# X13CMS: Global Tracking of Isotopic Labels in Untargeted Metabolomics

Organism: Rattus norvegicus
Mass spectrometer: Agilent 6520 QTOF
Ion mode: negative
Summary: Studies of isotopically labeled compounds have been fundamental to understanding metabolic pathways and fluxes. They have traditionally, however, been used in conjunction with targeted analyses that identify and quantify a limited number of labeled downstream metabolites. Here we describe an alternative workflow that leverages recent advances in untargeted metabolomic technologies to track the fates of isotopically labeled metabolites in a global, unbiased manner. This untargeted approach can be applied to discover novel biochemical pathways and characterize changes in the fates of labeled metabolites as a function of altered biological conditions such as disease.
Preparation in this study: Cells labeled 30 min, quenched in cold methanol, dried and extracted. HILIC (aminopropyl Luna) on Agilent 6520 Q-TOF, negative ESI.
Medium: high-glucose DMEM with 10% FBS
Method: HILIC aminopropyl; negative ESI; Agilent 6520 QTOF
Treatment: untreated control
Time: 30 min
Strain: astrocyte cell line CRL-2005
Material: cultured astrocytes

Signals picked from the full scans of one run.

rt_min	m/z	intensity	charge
38.56	195.905	2.2e3	-
38.59	189.050	5.2e3	-
38.59	174.953	5.0e3	-
38.60	480.126	3.2e3	-
38.62	319.080	3.9e3	-
38.65	285.097	3.4e3	-
38.65	247.040	2.5e3	-
38.67	232.923	5.6e3	-
38.67	272.881	3.1e3	-
38.68	274.059	2.5e3	-
38.68	192.068	2.4e3	-
38.70	271.084	2.2e3	-
38.72	233.075	5.0e3	1
38.79	267.089	4.8e3	-
38.79	293.110	2.4e3	-
38.84	210.027	7.8e3	-
38.84	585.028	2.7e3	-
38.84	288.974	2.3e3	-
38.86	192.058	2.4e3	-
38.86	219.063	2.1e3	-
38.87	188.055	4.8e3	-
38.87	357.074	2.2e3	-
38.89	507.052	8.7e3	1
38.89	545.157	5.6e3	1
38.89	371.044	4.9e3	1
38.89	32.981	3.4e3	-
38.90	159.065	3.7e3	-
38.92	351.099	9.2e3	1
38.92	686.196	2.5e3	-
38.95	239.057	6.8e3	-
38.95	229.132	6.5e3	-
38.95	689.166	3.9e3	1
38.95	395.064	2.2e3	-
38.97	239.058	6.8e3	-
38.97	685.193	5.9e3	-
38.97	218.065	3.7e3	-
38.97	431.065	2.8e3	-
38.97	274.108	2.4e3	-
38.98	174.040	7.4e3	-
38.98	373.080	4.8e3	-
